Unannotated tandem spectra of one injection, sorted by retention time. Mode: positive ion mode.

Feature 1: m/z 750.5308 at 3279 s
[
184.0730,100
386.2770,30
387.2799,22
385.2736,15
365.2638,8
267.2870,6
266.2841,6
364.2607,6
119.0854,4
91.0538,4
93.0695,4
366.2673,3
133.1011,3
131.0858,3
107.0853,3
124.9997,3
105.0695,2
117.0698,2
145.1010,2
95.0850,2
]

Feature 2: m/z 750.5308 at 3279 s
[
365.3488,100
364.3559,80
366.3832,52
386.3856,47
732.6904,46
184.0798,35
387.3879,30
385.3767,19
267.3235,7
731.8333,5
390.4571,3
]

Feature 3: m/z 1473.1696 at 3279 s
[
742.7280,100
925.7595,97
731.7525,73
756.7217,10
745.7401,5
713.8345,3
914.8320,3
926.4783,3
]

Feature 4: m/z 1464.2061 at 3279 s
[
732.7576,100
915.8654,79
731.7513,72
733.7692,59
916.8483,57
914.8579,36
747.7991,4
714.8438,4
746.8826,4
713.8466,3
367.2402,3
745.8656,3
836.0634,2
]

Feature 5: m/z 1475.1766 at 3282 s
[
743.7097,100
926.8175,90
732.7627,75
927.7802,71
744.6957,64
742.7141,50
731.7894,45
925.7563,40
733.7230,40
757.7786,11
756.7514,6
758.8051,5
746.7794,5
745.9077,4
1416.3818,3
916.9337,3
1457.4226,3
731.1157,3
502.5467,3
714.7644,2
867.7644,2
]

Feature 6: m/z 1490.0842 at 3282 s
[
942.9048,100
758.8355,94
941.8020,81
759.8486,73
732.7809,57
731.7722,48
743.7991,41
747.8409,34
746.8116,27
744.7744,26
745.8568,18
772.7898,16
773.7766,14
748.7448,12
742.7945,11
1119.2437,10
718.8491,10
756.9017,9
761.9140,8
757.8201,8
1431.4951,8
930.8003,4
713.8791,4
714.8372,3
955.8069,3
915.9399,3
774.8551,3
731.1720,3
]

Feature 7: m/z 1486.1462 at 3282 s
[
743.7113,100
742.7714,77
744.6866,33
757.7610,13
756.7159,9
926.7927,7
925.7911,5
758.7442,4
1426.2405,3
1427.2693,3
927.8666,3
]

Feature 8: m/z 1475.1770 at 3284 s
[
742.7127,100
734.6547,98
743.6785,80
735.6822,76
748.7106,14
756.7153,13
749.7095,10
757.7039,9
917.7853,8
1418.3192,7
918.8081,6
925.7325,6
926.7626,5
1417.3199,3
927.8365,3
744.6664,2
]

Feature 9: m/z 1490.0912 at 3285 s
[
758.6907,100
734.7080,82
750.8083,30
748.8251,16
742.7705,15
772.7536,14
941.8934,9
1433.2526,7
944.8914,6
943.8252,6
917.8328,5
1120.5249,5
760.7747,5
759.7206,5
756.8400,5
942.8767,4
1121.4468,4
732.7449,4
749.9658,3
731.8405,3
1125.6992,3
1124.9563,3
764.8385,2
993.0894,2
]

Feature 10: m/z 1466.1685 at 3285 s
[
918.7975,100
917.7289,88
734.6808,69
735.6925,64
731.6979,56
732.7298,46
749.7470,7
748.6598,6
733.8557,4
914.7388,3
916.0950,3
745.8048,3
714.7759,2
1407.3229,2
746.7556,2
]

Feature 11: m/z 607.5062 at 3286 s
[
279.2713,100
239.1260,27
589.6373,12
309.2234,6
240.1419,5
291.2645,4
407.3923,4
421.5063,4
277.2643,4
261.3171,3
281.3011,3
171.1499,3
293.2331,3
279.9214,3
197.1117,3
225.1397,3
187.1549,3
199.1382,3
221.0271,2
149.0746,2
]

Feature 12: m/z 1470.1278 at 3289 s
[
184.0730,100
185.0767,12
124.9997,11
98.9839,4
186.0774,2
]

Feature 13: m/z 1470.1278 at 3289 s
[
735.7529,100
734.7733,62
736.7469,48
749.7593,15
748.7756,9
750.7667,6
919.8601,6
918.9253,5
1411.3590,5
820.6599,2
]

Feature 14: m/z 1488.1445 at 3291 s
[
744.7800,100
743.7916,83
745.7561,69
742.7589,52
746.7277,46
756.8065,11
758.7590,11
757.7839,9
1429.3215,8
1116.9729,8
759.7878,7
928.8687,7
1120.8654,7
760.8588,5
927.9388,5
1121.6093,5
754.7945,4
926.8446,4
925.7860,3
1117.7511,3
772.7996,3
504.5789,2
929.9648,2
]

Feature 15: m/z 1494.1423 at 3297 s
[
760.7668,100
734.7725,87
748.7904,13
774.8012,13
735.7570,7
761.7628,7
1435.3051,6
943.8062,5
917.8304,5
]

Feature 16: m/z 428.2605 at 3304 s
[
319.0583,100
269.2382,46
341.0583,37
270.3318,35
315.3925,21
149.1147,15
411.4140,14
202.9189,12
217.0093,12
233.2466,12
111.9594,11
141.1271,10
146.1636,10
185.1624,9
142.1634,9
284.2820,8
281.7067,8
351.1041,7
330.3442,7
369.4130,6
204.0194,6
243.2691,5
393.3865,4
]

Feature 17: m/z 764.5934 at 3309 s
[
184.0732,100
186.0776,42
185.0768,41
187.0811,9
124.9998,4
]

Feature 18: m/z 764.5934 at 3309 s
[
184.0604,100
186.0446,53
185.0392,47
705.6431,23
187.0647,12
623.6763,2
]

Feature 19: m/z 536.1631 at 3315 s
[
281.0511,100
299.0616,92
149.0448,63
415.0370,51
344.9764,27
221.0843,16
341.0178,16
359.0286,15
326.9656,13
223.0637,12
147.0656,11
167.0554,10
239.0951,5
225.0428,5
355.0697,4
]

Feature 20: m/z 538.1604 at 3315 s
[
417.0347,100
283.0484,78
301.0590,72
281.0512,69
149.0448,65
299.0613,62
282.0517,32
300.0620,29
346.9740,17
505.1056,16
416.0372,16
151.0415,16
361.0260,15
415.0360,15
343.0154,15
221.0843,12
167.0553,12
147.0655,11
223.0654,11
328.9629,9
150.0434,7
341.0176,7
344.9767,7
225.0586,6
359.0296,6
239.0945,5
345.9749,5
326.9647,4
]

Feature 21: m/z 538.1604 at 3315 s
[
521.2067,100
505.1970,47
283.0523,11
281.0688,9
520.1758,6
282.0418,6
301.0541,4
504.3441,3
299.0275,3
]

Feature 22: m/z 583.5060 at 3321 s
[
279.3197,100
565.6780,26
269.2759,18
285.3209,15
203.2121,9
509.7307,6
271.3338,6
287.3045,5
267.2683,5
261.3015,5
277.3184,5
201.2076,5
547.6649,4
171.0773,4
297.3560,4
185.2092,4
135.0856,4
303.3524,3
157.0601,3
131.0903,3
213.2147,3
259.2656,3
199.1904,3
301.3651,3
149.1591,2
187.2157,2
197.2283,2
163.1785,2
]

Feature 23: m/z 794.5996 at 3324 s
[
184.0150,100
652.6620,15
653.6614,13
184.9212,4
]

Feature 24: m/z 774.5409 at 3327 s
[
390.3514,100
198.0325,33
385.3526,33
184.0249,23
756.6653,17
185.0153,5
]

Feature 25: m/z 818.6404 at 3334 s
[
183.9791,100
677.6703,40
526.3986,12
760.6943,8
532.4697,4
552.5444,4
]

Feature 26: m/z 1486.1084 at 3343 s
[
743.8893,100
744.7106,88
742.7174,84
928.0425,34
561.9285,24
757.7051,21
718.8147,21
765.9261,9
907.8378,7
768.6841,7
926.9375,6
726.5254,6
868.7826,6
783.6870,4
751.0550,4
]

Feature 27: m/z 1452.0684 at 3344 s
[
751.5951,100
750.6857,44
390.2985,43
752.7162,43
700.6764,38
701.6694,37
974.9550,25
760.6943,22
750.0631,15
365.2990,14
391.3337,13
610.6297,13
702.6959,13
734.6486,13
974.1217,12
364.2775,10
561.6102,10
718.8289,9
690.7937,9
611.7482,9
692.7333,8
560.6825,8
922.9355,7
392.4123,6
609.5642,6
691.7745,6
484.4072,5
460.3571,5
]

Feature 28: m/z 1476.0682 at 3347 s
[
734.7179,100
742.7411,96
716.7045,53
760.7964,52
756.7870,14
748.8392,10
774.8906,8
1417.4073,7
917.8232,7
730.7802,6
943.9305,4
925.8937,4
768.9301,3
743.9421,3
731.6956,2
476.4670,2
819.9121,2
]

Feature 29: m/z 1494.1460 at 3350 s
[
761.7654,100
735.7301,72
760.7693,57
734.7448,55
762.7523,44
736.7478,35
775.7828,13
749.8379,11
748.8069,9
774.7835,8
1437.3595,7
944.9142,6
776.8656,6
918.8717,6
750.8120,5
943.9601,3
945.8872,3
1436.3861,3
917.8752,3
919.8024,2
]

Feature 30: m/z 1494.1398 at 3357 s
[
760.7476,100
734.7494,80
774.7520,13
943.8164,12
748.6973,12
734.0562,11
944.8867,5
761.7665,5
1435.2753,5
917.8445,5
]

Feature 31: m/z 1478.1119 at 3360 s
[
744.7722,100
743.6649,99
718.7930,92
760.7330,73
734.7431,66
735.7253,64
761.8338,51
1419.1444,30
736.8340,28
742.7420,23
716.7571,22
732.7496,19
745.7677,14
918.6570,14
927.7539,13
758.9276,13
868.7708,12
749.8491,9
733.3579,9
944.9596,9
478.8477,8
717.6909,7
692.3292,7
561.5991,6
776.8634,6
800.6697,4
821.2629,4
917.9399,3
]

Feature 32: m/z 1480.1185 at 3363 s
[
760.9161,100
720.7909,59
744.7968,36
1421.1962,35
736.0541,34
718.9286,31
719.6810,29
735.0758,27
745.8735,26
761.7288,24
749.8641,23
775.9753,22
762.8624,17
717.9462,14
1380.0846,11
732.8560,11
918.7389,11
613.8263,9
1462.3831,9
903.8698,9
738.1795,9
932.8672,8
746.9166,8
750.7277,8
758.8262,7
774.7652,6
825.8406,5
763.8807,4
]

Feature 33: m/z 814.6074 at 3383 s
[
184.0731,100
185.0768,29
186.0775,22
673.5157,13
124.9997,4
651.5344,4
164.0083,4
187.0809,3
120.9661,2
]

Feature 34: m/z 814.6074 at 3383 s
[
184.0234,100
771.5862,49
673.6364,41
184.9889,34
185.9917,24
691.6411,3
187.0045,3
755.6626,2
]

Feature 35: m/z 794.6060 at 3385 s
[
653.6979,100
652.7585,48
184.0599,24
651.7303,8
528.5686,2
]

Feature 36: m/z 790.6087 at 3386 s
[
184.0731,100
185.0767,32
186.0775,29
124.9997,8
187.0810,6
127.0039,2
]

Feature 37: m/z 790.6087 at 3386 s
[
184.0619,100
185.0309,35
186.0167,28
731.6370,10
186.9792,5
]

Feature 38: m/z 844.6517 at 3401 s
[
786.7210,100
184.0253,39
703.7112,26
659.8188,11
283.2760,6
218.0858,4
784.8724,3
506.5217,3
526.7086,2
826.7540,2
]

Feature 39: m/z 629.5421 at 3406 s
[
342.3759,100
341.4023,81
343.3604,24
270.2581,5
269.2683,5
203.2083,3
204.1784,2
396.4177,2
]

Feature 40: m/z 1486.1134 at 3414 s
[
768.7344,100
718.6984,72
732.7963,17
767.7575,16
782.6807,15
719.7585,14
766.8419,9
627.6417,9
720.8151,9
1427.3387,7
901.7635,4
742.7637,3
853.9407,3
951.9655,3
859.8826,2
]

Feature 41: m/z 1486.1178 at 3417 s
[
770.7706,100
769.7909,72
718.6438,52
719.6931,38
768.7229,29
720.7433,26
732.8125,16
784.8843,11
1429.2445,10
733.8297,9
953.8865,9
783.9406,7
885.7977,6
754.8429,6
911.8401,5
603.7883,4
902.7278,4
903.9761,4
952.8016,4
884.7880,4
1452.3464,3
782.5259,3
855.6904,3
627.7190,3
901.8615,3
910.7972,3
940.7501,2
803.8672,2
]

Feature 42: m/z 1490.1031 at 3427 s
[
604.6597,100
745.6561,68
603.6344,66
605.6630,46
744.6410,39
746.6486,32
770.8566,12
772.8223,10
718.7611,10
771.8278,8
742.7899,7
704.7280,7
748.6580,7
786.7033,7
1349.3708,4
756.7605,3
1472.1444,3
719.7985,3
970.9618,2
]

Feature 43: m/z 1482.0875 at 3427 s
[
603.6909,100
739.7025,65
749.6299,44
604.6501,38
735.8311,37
745.6547,33
762.7130,33
744.7061,31
738.7404,31
378.3266,29
748.7325,27
734.6925,26
765.7685,19
720.7944,17
981.0323,12
761.7188,12
719.8558,11
981.9763,11
1423.9371,10
722.8322,8
776.0390,8
778.7563,7
721.7062,6
776.7656,5
763.7370,4
982.6367,4
764.7865,4
1424.7147,4
]

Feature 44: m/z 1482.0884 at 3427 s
[
762.7573,100
603.7416,99
748.7606,99
720.7684,95
734.7019,83
761.9183,78
719.7961,58
744.7409,51
763.7371,48
738.6741,48
721.7931,29
776.8582,26
1423.3589,24
764.6511,22
760.8063,19
775.9197,18
378.3038,17
718.8663,17
980.9943,17
722.7966,11
1436.1910,10
777.7407,9
749.6301,8
767.2863,7
1422.1720,7
1464.1558,7
737.8314,7
747.4377,6
]

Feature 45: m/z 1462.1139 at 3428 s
[
718.7440,100
745.8448,74
744.8095,66
719.6897,57
901.8229,44
743.7692,24
577.7391,16
928.8586,16
732.7032,12
1404.3898,12
733.8575,11
604.7694,11
742.8718,11
734.8567,9
758.8201,9
603.7583,9
720.7271,7
721.7865,6
759.8783,6
757.7327,6
578.6456,5
1191.2725,4
850.7527,4
868.9150,4
903.8158,3
478.4984,3
961.0159,3
703.3312,3
]

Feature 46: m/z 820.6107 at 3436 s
[
184.0046,100
185.0149,19
551.4353,11
552.4669,7
186.0245,5
550.4232,4
509.4855,2
679.7367,2
]

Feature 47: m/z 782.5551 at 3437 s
[
627.6348,100
641.6545,57
184.0254,30
723.6424,10
599.6284,2
]

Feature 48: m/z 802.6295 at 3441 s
[
184.0332,100
442.4020,14
390.3607,12
744.7175,10
413.3921,5
784.8066,5
416.3840,4
743.6868,3
444.3923,3
538.5454,2
361.3399,2
462.4763,2
]

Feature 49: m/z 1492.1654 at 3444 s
[
774.7761,100
718.7555,92
775.7778,76
719.7350,57
788.7975,15
732.7437,12
789.7802,11
744.7701,9
1434.2781,9
748.7942,8
733.7683,8
958.7908,7
957.7692,7
745.7751,7
749.7573,6
901.8291,4
902.8073,3
1433.3905,3
478.4182,2
]

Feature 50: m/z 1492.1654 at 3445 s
[
774.7119,100
718.7141,85
788.7418,14
744.7192,12
732.7253,12
748.7122,10
957.7725,9
1433.2030,7
746.7813,5
901.8104,4
745.7281,4
747.8085,3
775.3456,2
]

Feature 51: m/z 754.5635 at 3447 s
[
390.3084,100
391.3114,72
184.0731,53
389.3050,51
365.2646,17
364.2618,14
366.2666,7
267.2879,6
266.2839,5
613.5115,3
95.0851,3
164.0084,3
736.5500,3
121.1010,3
591.5323,2
133.1013,2
109.1009,2
105.0697,2
]

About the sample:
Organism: Papio anubis
MS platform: LTQ Orbitrap Velos (Thermo Scientific)
Preparation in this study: Lipid extraction from fetal left ventricle tissue; nanoACQUITY UPLC HSS T3 reverse-phase column, positive ESI, LTQ Orbitrap Velos, m/z 200-2000.
Sample: material: fetal cardiac tissue
Data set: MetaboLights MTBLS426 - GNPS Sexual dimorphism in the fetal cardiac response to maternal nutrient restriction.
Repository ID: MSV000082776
